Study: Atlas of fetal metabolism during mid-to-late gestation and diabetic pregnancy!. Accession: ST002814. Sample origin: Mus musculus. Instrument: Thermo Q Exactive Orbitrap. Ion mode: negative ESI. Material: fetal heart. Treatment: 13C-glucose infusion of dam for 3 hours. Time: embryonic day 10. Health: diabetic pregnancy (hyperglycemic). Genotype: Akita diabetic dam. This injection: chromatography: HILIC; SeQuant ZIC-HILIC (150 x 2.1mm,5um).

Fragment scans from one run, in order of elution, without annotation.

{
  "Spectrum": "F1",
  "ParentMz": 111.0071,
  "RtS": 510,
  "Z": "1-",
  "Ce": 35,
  "peaks": [[50.0474, 4], [51.9689, 4], [56.0521, 4], [57.0330, 7], [68.9941, 100], [69.0330, 31], [72.9285, 6]]
}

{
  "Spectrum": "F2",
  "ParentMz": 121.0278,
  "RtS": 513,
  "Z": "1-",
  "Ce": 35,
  "peaks": [[76.0381, 2], [78.9574, 24], [93.0329, 12], [94.0280, 3], [94.9910, 2], [121.0278, 100]]
}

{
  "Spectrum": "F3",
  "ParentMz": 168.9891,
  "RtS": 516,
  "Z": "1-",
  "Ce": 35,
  "peaks": [[78.9574, 38], [96.9679, 100]]
}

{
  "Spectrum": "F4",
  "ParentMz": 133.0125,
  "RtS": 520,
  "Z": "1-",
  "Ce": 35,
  "peaks": [[71.0120, 3], [72.9913, 4], [75.0071, 100], [89.0228, 54], [90.9694, 3], [115.0020, 6], [133.0125, 38]]
}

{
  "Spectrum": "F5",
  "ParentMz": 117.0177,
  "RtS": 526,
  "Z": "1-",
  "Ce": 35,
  "peaks": [[60.9916, 2], [73.0279, 100], [74.0313, 3], [99.0071, 10], [117.0176, 23]]
}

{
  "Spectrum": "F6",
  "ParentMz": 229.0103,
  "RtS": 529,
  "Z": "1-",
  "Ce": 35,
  "peaks": [[64.0028, 2], [78.9574, 55], [96.9679, 100], [138.9784, 14], [165.9714, 2], [200.8812, 3]]
}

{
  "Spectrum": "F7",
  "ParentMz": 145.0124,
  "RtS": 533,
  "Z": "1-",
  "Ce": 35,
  "peaks": [[56.9942, 3], [57.0330, 8], [71.0122, 2], [73.0278, 12], [78.9573, 3], [83.0484, 5], [99.0072, 3], [101.0227, 100], [101.0592, 9], [102.0259, 10], [102.0542, 4], [128.0332, 3], [145.0126, 11]]
}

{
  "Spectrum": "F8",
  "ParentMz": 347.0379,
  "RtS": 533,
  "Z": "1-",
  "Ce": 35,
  "peaks": [[78.9574, 100], [96.9679, 46], [135.0294, 20], [208.2559, 5], [210.9984, 6], [221.1591, 5], [226.9093, 5], [232.1955, 5], [235.2113, 5], [249.0043, 5], [347.0391, 7]]
}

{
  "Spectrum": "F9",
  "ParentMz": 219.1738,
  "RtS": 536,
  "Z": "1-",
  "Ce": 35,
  "peaks": [[78.9574, 3], [96.9680, 1], [219.1741, 100]]
}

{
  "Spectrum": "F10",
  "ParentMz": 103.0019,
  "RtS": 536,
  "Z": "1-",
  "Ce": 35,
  "peaks": [[57.0331, 3], [59.0123, 100], [103.0020, 8]]
}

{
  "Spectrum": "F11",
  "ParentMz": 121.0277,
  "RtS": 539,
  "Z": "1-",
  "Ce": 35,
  "peaks": [[93.0328, 10], [108.0200, 2], [121.0278, 100]]
}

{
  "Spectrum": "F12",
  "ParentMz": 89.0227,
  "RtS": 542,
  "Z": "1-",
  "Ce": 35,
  "peaks": [[59.0124, 2], [60.9914, 2], [71.0123, 3], [89.0227, 100]]
}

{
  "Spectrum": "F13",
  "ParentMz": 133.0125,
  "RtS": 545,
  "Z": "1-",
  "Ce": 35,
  "peaks": [[71.0122, 42], [72.0156, 5], [72.9914, 9], [89.0227, 7], [96.9679, 6], [115.0020, 100], [116.0053, 14], [133.0124, 38]]
}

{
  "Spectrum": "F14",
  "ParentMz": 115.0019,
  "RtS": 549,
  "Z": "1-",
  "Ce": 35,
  "peaks": [[59.0123, 3], [68.9941, 5], [71.0122, 100], [71.0486, 7], [72.0155, 6], [115.0019, 10]]
}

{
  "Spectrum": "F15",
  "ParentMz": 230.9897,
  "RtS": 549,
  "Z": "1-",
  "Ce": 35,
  "peaks": [[71.0122, 6], [72.9915, 2], [115.0020, 34], [133.0125, 100]]
}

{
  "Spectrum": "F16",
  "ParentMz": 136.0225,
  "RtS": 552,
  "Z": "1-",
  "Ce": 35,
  "peaks": [[73.0189, 34], [73.9948, 4], [74.0224, 14], [74.9982, 5], [78.9574, 43], [91.0294, 4], [92.0330, 2], [93.0331, 3], [96.9678, 7], [109.9404, 21], [118.0120, 100], [118.9498, 5], [119.0152, 5], [136.0225, 40]]
}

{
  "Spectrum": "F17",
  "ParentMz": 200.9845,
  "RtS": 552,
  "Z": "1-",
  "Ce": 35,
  "peaks": [[79.9555, 6], [93.0329, 12], [156.9948, 100], [200.9847, 41]]
}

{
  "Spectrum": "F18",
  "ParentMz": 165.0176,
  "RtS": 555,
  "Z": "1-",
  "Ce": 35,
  "peaks": [[68.0126, 2], [68.9941, 100], [78.9572, 6], [79.9558, 11], [80.9636, 15], [81.9513, 2], [85.0279, 2], [98.9471, 2], [121.0278, 17], [122.0311, 4], [123.0110, 4], [123.0186, 3], [123.0327, 22], [124.0024, 9]]
}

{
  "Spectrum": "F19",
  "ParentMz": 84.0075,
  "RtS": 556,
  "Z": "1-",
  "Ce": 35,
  "peaks": [[62.4474, 69], [76.1540, 97], [81.9478, 100]]
}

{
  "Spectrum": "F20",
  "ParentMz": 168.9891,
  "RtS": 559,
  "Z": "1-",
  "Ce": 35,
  "peaks": [[78.9574, 100], [96.9679, 31], [97.0278, 3], [168.9890, 4]]
}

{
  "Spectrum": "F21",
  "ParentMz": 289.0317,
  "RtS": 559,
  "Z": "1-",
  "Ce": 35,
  "peaks": [[78.9574, 33], [87.0073, 6], [96.9423, 2], [96.9679, 100], [101.0229, 5], [103.0020, 2], [129.0182, 5], [131.0814, 5], [132.0287, 5], [156.0768, 2], [173.1029, 2], [190.9503, 7], [191.0186, 2]]
}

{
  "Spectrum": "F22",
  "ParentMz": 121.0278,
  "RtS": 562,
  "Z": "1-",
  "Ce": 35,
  "peaks": [[60.9325, 1], [60.9408, 1], [79.9557, 1], [93.0329, 12], [121.0278, 100]]
}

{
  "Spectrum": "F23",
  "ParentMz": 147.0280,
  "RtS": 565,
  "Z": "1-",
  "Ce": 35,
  "peaks": [[68.9939, 30], [75.0071, 88], [75.9746, 27], [85.0276, 50], [87.0071, 62], [120.0650, 35], [129.0178, 46], [147.0280, 100]]
}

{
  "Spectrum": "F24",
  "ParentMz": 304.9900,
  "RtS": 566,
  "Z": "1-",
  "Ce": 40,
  "peaks": [[57.0330, 19], [61.9526, 15], [69.1034, 15], [73.9289, 16], [75.0070, 43], [77.0113, 20], [87.0072, 71], [92.0149, 16], [115.9194, 20], [125.1066, 39], [128.0335, 31], [129.0179, 24], [135.0284, 100], [136.0317, 40], [137.0328, 96], [143.0452, 35], [145.0970, 99], [187.1063, 19], [232.9719, 17]]
}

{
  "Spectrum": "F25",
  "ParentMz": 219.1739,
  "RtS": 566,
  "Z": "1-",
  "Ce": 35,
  "peaks": [[219.0840, 1], [219.1157, 1], [219.1317, 1], [219.1740, 100], [219.2202, 1], [219.2520, 1]]
}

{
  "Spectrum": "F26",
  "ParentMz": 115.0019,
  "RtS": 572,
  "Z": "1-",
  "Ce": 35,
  "peaks": [[53.9781, 4], [59.0122, 9], [60.9915, 26], [72.0078, 5], [72.9681, 12], [73.0279, 100], [99.0069, 8]]
}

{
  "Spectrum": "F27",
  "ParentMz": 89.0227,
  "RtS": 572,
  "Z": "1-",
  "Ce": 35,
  "peaks": [[59.0123, 2], [60.9916, 3], [71.0123, 2], [73.0097, 2], [87.0072, 2], [89.0228, 100]]
}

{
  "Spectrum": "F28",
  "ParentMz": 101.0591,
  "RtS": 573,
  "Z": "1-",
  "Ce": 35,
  "peaks": [[56.9943, 85], [58.0282, 2], [60.9915, 43], [73.0278, 2], [80.1146, 2], [99.0410, 6], [101.0590, 100]]
}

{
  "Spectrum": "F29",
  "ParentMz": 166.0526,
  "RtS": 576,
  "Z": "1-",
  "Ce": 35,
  "peaks": [[68.9942, 13], [79.9557, 35], [79.9758, 1], [80.9636, 4], [87.0071, 2], [94.0283, 1], [121.0278, 1], [122.0312, 4], [166.0526, 100]]
}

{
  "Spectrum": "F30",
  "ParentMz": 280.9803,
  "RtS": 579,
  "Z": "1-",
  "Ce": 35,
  "peaks": [[58.0282, 3], [95.0234, 35], [139.0131, 100]]
}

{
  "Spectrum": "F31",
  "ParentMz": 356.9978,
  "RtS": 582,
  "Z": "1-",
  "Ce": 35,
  "peaks": [[78.9574, 25], [96.9679, 100], [138.9784, 7], [168.9892, 7], [198.9998, 8], [258.9796, 2], [259.0211, 15]]
}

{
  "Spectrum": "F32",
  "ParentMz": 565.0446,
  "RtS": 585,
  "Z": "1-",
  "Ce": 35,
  "peaks": [[77.8749, 5], [78.9574, 100], [96.9678, 59], [98.1250, 5], [111.0186, 15], [135.0291, 5], [138.9791, 6], [150.9781, 8], [158.9237, 23], [176.9343, 7], [203.8718, 5], [211.0000, 23], [216.0133, 6], [241.0099, 12], [243.9566, 5], [247.2884, 5], [272.9559, 17], [313.1804, 6], [320.9776, 6], [323.0273, 52], [329.1463, 6], [384.9789, 6]]
}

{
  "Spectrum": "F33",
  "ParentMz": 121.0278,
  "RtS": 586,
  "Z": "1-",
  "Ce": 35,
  "peaks": [[54.0413, 1], [93.0329, 12], [94.9912, 2], [108.0202, 3], [121.0278, 100]]
}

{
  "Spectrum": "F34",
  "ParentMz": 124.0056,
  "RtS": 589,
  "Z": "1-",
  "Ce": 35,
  "peaks": [[79.9556, 43], [124.0056, 100]]
}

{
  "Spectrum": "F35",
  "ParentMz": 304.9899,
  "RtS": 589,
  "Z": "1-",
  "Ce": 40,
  "peaks": [[57.0332, 12], [72.9914, 9], [87.0071, 45], [96.9583, 10], [96.9681, 16], [121.0391, 72], [122.0230, 12], [128.0335, 9], [129.0178, 13], [135.0282, 14], [137.0325, 19], [143.0451, 16], [145.0964, 100], [165.0289, 49]]
}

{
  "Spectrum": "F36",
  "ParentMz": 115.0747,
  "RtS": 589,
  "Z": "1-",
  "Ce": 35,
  "peaks": [[59.0124, 5], [68.9943, 10], [71.0122, 100], [71.0485, 9], [72.0439, 8], [98.0231, 10], [109.1199, 4], [115.0747, 43]]
}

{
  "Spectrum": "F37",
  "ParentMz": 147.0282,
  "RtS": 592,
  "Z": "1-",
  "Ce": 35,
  "peaks": [[75.0073, 26], [85.0280, 66], [87.0073, 49], [147.0282, 100]]
}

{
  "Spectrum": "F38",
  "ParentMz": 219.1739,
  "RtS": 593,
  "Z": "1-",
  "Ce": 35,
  "peaks": [[219.0893, 1], [219.1302, 1], [219.1741, 100], [219.2109, 1], [219.2171, 1], [219.2496, 1]]
}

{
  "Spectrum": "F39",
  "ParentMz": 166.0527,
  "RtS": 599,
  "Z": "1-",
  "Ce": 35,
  "peaks": [[68.9941, 14], [79.9557, 34], [80.9636, 3], [122.0312, 1], [122.9659, 1], [166.0525, 100]]
}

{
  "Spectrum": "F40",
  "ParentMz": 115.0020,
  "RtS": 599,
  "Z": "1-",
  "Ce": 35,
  "peaks": [[68.9943, 8], [71.0123, 100], [71.0488, 16], [97.0275, 4], [115.0025, 8]]
}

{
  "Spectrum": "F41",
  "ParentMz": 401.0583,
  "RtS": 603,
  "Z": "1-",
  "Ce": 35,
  "peaks": [[58.0282, 6], [96.0074, 48], [96.9584, 25], [96.9913, 3], [128.0335, 100], [146.0441, 25], [155.0444, 14], [182.0441, 27], [226.0342, 11], [285.0714, 20]]
}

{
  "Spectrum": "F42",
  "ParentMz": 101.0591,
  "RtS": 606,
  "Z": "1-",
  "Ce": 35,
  "peaks": [[56.9943, 100], [60.9915, 54], [73.0279, 2], [99.0409, 6], [101.0591, 91]]
}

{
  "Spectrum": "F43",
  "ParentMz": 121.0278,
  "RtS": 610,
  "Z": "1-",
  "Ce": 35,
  "peaks": [[65.0129, 2], [93.0330, 12], [94.9913, 4], [108.0197, 2], [121.0277, 100]]
}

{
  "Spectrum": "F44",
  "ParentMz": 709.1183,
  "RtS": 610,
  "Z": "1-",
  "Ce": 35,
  "peaks": [[74.0231, 10], [86.0233, 6], [96.9586, 5], [99.0549, 5], [105.9957, 6], [128.0335, 72], [143.0443, 97], [145.0606, 6], [146.0450, 8], [153.0661, 5], [160.0057, 36], [177.0320, 17], [179.0443, 28], [185.0557, 7], [197.0546, 9], [203.0487, 4], [210.0871, 30], [254.0765, 54], [272.0876, 89], [288.0652, 14], [304.0587, 12], [306.0750, 100]]
}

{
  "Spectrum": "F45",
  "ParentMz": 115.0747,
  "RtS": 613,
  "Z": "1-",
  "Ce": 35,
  "peaks": [[59.0123, 7], [66.9927, 3], [68.9939, 6], [71.0122, 100], [71.0486, 14], [98.0234, 3], [115.0747, 45]]
}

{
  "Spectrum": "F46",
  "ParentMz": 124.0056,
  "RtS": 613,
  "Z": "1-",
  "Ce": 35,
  "peaks": [[60.0142, 15], [79.9558, 43], [87.9242, 18], [124.0059, 100]]
}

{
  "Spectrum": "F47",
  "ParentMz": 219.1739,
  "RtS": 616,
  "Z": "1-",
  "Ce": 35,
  "peaks": [[87.0070, 1], [219.1740, 100]]
}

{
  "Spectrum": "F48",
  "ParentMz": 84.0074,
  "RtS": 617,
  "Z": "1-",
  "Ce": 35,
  "peaks": [[81.7225, 100]]
}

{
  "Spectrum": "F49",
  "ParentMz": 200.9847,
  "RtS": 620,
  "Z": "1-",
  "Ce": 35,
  "peaks": [[60.9914, 4], [79.9557, 3], [88.9864, 33], [93.0329, 23], [110.9683, 56], [113.0592, 1], [114.0543, 6], [128.9661, 1], [128.9789, 1], [131.0808, 4], [137.0227, 10], [139.0387, 2], [156.0761, 12], [156.9948, 8], [200.9848, 100]]
}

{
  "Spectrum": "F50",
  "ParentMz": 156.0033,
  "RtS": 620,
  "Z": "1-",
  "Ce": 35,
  "peaks": [[78.9574, 16], [79.9555, 8], [90.9699, 16], [99.9237, 10], [112.0136, 100], [113.0596, 12], [128.1057, 11]]
}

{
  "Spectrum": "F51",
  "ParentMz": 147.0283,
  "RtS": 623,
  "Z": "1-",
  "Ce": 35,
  "peaks": [[72.6617, 22], [87.0074, 49], [113.6282, 27], [147.0278, 100]]
}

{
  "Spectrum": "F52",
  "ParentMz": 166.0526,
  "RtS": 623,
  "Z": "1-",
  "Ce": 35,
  "peaks": [[68.9941, 14], [78.9574, 15], [79.9557, 37], [80.9635, 3], [122.0311, 1], [166.0526, 100]]
}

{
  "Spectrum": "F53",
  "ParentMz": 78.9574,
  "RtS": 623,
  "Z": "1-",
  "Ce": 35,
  "peaks": [[62.9626, 1], [78.9574, 100]]
}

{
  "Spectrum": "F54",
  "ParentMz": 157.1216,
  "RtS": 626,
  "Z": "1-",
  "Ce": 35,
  "peaks": [[78.9574, 2], [86.0231, 5], [86.8858, 2], [90.9694, 3], [113.0590, 6], [157.1218, 100]]
}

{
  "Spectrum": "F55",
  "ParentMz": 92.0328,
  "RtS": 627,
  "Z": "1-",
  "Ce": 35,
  "peaks": [[73.0102, 5], [74.0226, 5], [74.9893, 5], [92.0328, 100]]
}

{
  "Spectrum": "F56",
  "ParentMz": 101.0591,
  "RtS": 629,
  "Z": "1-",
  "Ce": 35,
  "peaks": [[56.9943, 82], [58.0286, 2], [60.9915, 45], [99.0410, 6], [101.0590, 100]]
}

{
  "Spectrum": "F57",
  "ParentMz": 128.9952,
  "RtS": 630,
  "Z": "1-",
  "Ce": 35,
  "peaks": [[58.9923, 75], [68.9941, 65], [85.0277, 16], [128.9952, 100]]
}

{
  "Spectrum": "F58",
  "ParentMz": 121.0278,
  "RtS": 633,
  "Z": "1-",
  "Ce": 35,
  "peaks": [[66.0923, 1], [93.0329, 14], [94.9913, 6], [108.0200, 2], [121.0278, 100]]
}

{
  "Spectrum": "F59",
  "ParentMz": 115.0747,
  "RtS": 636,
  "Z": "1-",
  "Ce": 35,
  "peaks": [[59.0122, 8], [68.9941, 7], [71.0122, 100], [71.0486, 12], [83.0121, 4], [97.0276, 4], [98.0229, 5], [115.0748, 38]]
}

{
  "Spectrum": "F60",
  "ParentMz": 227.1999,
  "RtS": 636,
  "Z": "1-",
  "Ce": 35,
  "peaks": [[51.5953, 3], [56.2488, 3], [57.7055, 3], [59.3694, 3], [83.5857, 3], [91.2406, 4], [91.2457, 4], [121.1211, 4], [127.5047, 3], [139.2176, 4], [141.4352, 4], [148.8347, 4], [227.2003, 100]]
}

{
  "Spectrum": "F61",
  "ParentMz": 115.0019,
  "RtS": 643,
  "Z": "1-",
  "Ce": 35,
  "peaks": [[57.0328, 4], [59.0123, 11], [60.9915, 43], [72.0074, 5], [72.9681, 24], [73.0278, 100], [99.0068, 12], [99.9240, 14]]
}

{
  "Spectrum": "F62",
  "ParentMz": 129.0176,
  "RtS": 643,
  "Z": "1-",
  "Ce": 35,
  "peaks": [[58.9923, 32], [68.9941, 26], [85.0278, 100], [86.0312, 9], [129.0175, 7]]
}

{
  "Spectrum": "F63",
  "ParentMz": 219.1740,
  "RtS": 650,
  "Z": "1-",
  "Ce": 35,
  "peaks": [[96.9587, 1], [98.9541, 1], [113.0594, 2], [157.0485, 1], [201.0390, 1], [219.1741, 100]]
}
